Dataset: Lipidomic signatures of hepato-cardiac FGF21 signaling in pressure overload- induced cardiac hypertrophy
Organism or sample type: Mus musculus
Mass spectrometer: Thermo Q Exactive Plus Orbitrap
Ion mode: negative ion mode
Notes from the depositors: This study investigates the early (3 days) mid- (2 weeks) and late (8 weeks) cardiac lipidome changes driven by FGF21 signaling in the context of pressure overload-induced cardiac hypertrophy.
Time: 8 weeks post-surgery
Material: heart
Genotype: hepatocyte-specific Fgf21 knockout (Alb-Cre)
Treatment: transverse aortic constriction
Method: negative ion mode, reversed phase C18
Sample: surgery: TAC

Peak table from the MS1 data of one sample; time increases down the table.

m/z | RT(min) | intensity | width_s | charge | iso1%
209.849 | 9.13 | 2.0e5 | 14 | - | -
182.856 | 9.13 | 2.0e5 | 14 | - | -
801.566 | 9.13 | 1.3e5 | 11 | 1 | 46
179.856 | 9.13 | 1.1e5 | 15 | - | -
214.846 | 9.13 | 1.0e5 | 16 | - | -
181.856 | 9.13 | 7.8e4 | 14 | - | -
251.140 | 9.13 | 6.8e4 | 25 | - | -
283.264 | 9.13 | 6.7e4 | 27 | - | -
559.041 | 9.13 | 6.5e4 | 31 | - | -
874.471 | 9.13 | 6.5e4 | 4 | - | -
593.025 | 9.13 | 6.1e4 | 20 | - | -
505.012 | 9.13 | 6.0e4 | 33 | - | -
571.041 | 9.13 | 5.9e4 | 27 | - | -
177.859 | 9.15 | 3.9e5 | 14 | - | -
160.891 | 9.15 | 3.8e5 | 4 | - | -
174.860 | 9.15 | 3.3e5 | 15 | - | -
206.850 | 9.15 | 1.8e5 | 13 | - | -
176.858 | 9.15 | 1.6e5 | 7 | - | -
405.017 | 9.15 | 8.6e4 | 22 | - | -
245.004 | 9.15 | 6.7e4 | 55 | - | -
395.015 | 9.15 | 6.2e4 | 46 | - | -
212.845 | 9.15 | 6.2e4 | 12 | - | -
816.633 | 9.15 | 6.0e4 | 14 | - | -
212.849 | 9.16 | 2.8e5 | 15 | - | -
892.481 | 9.16 | 2.4e5 | 8 | 1 | 51
179.859 | 9.16 | 2.3e5 | 14 | - | -
207.878 | 9.16 | 1.7e5 | 16 | - | -
205.877 | 9.16 | 1.1e5 | 11 | - | -
208.848 | 9.16 | 1.0e5 | 14 | - | -
161.912 | 9.16 | 9.6e4 | 20 | - | -
413.026 | 9.16 | 8.4e4 | 19 | - | -
970.436 | 9.16 | 7.4e4 | 8 | - | -
511.040 | 9.16 | 6.8e4 | 55 | - | -
467.034 | 9.16 | 6.3e4 | 9 | - | -
968.437 | 9.16 | 5.9e4 | 4 | - | -
762.567 | 9.17 | 3.6e5 | 17 | 1 | 44
204.878 | 9.17 | 9.6e4 | 24 | - | -
356.999 | 9.17 | 7.5e4 | 58 | - | -
206.878 | 9.17 | 7.0e4 | 16 | - | -
413.006 | 9.17 | 6.2e4 | 19 | - | -
230.988 | 9.19 | 6.0e4 | 13 | - | -
244.823 | 9.20 | 4.1e5 | 16 | - | -
240.825 | 9.20 | 3.9e5 | 16 | - | -
248.826 | 9.20 | 2.6e5 | 15 | - | -
334.856 | 9.20 | 2.3e5 | 14 | - | -
201.879 | 9.20 | 1.1e5 | 15 | - | -
487.021 | 9.20 | 7.6e4 | 60 | - | -
1143.850 | 9.20 | 6.9e4 | 22 | - | -
295.001 | 9.20 | 6.7e4 | 19 | - | -
243.824 | 9.22 | 4.2e5 | 15 | 1 | 9
333.857 | 9.22 | 2.1e5 | 16 | - | -
941.485 | 9.22 | 1.7e5 | 9 | 1 | 68
335.857 | 9.22 | 1.4e5 | 15 | - | -
584.527 | 9.22 | 1.1e5 | 9 | - | -
279.172 | 9.22 | 9.8e4 | 84 | - | -
447.028 | 9.22 | 7.5e4 | 11 | - | -
203.877 | 9.22 | 6.8e4 | 23 | - | -
369.036 | 9.22 | 5.9e4 | 26 | - | -
209.880 | 9.22 | 5.9e4 | 16 | - | -
338.858 | 9.23 | 1.2e5 | 17 | - | -
940.487 | 9.23 | 7.5e4 | 9 | - | -
160.973 | 9.23 | 6.7e4 | 64 | - | -
820.587 | 9.24 | 1.3e5 | 10 | - | -
840.615 | 9.24 | 1.1e5 | 15 | 1 | 67
519.027 | 9.24 | 6.6e4 | 30 | - | -
158.892 | 9.26 | 2.9e5 | 24 | - | -
879.597 | 9.26 | 2.6e5 | 15 | - | -
818.572 | 9.26 | 1.4e5 | 10 | 1 | 56
198.864 | 9.26 | 1.3e5 | 15 | - | -
216.853 | 9.26 | 8.8e4 | 13 | - | -
273.017 | 9.26 | 8.3e4 | 22 | - | -
166.086 | 9.26 | 7.5e4 | 54 | - | -
202.856 | 9.26 | 6.0e4 | 26 | - | -
746.514 | 9.26 | 5.9e4 | 19 | - | -
336.856 | 9.29 | 3.3e5 | 17 | - | -
201.858 | 9.29 | 2.6e5 | 17 | - | -
242.823 | 9.29 | 2.5e5 | 14 | - | -
330.858 | 9.29 | 1.7e5 | 18 | - | -
332.856 | 9.29 | 1.0e5 | 15 | - | -
217.878 | 9.29 | 9.6e4 | 8 | - | -
304.866 | 9.29 | 7.0e4 | 22 | - | -
247.824 | 9.29 | 6.8e4 | 21 | - | -
230.931 | 9.29 | 6.6e4 | 20 | - | -
244.897 | 9.31 | 4.1e5 | 8 | - | -
199.850 | 9.31 | 3.7e5 | 12 | - | -
203.940 | 9.31 | 1.9e5 | 20 | - | -
200.939 | 9.31 | 1.7e5 | 22 | - | -
198.904 | 9.31 | 1.4e5 | 9 | - | -
243.906 | 9.31 | 1.3e5 | 11 | - | -
183.916 | 9.31 | 1.3e5 | 10 | - | -
869.612 | 9.31 | 1.2e5 | 12 | - | -
770.572 | 9.31 | 7.6e4 | 10 | - | -
821.591 | 9.31 | 7.0e4 | 11 | - | -
230.988 | 9.31 | 6.5e4 | 13 | - | -
245.895 | 9.32 | 2.9e5 | 7 | - | -
212.910 | 9.32 | 9.2e4 | 19 | - | -
206.972 | 9.32 | 6.0e4 | 13 | - | -
359.846 | 9.33 | 9.8e4 | 8 | - | -
726.546 | 9.33 | 8.8e4 | 11 | 1 | 55
383.016 | 9.33 | 8.2e4 | 57 | - | -
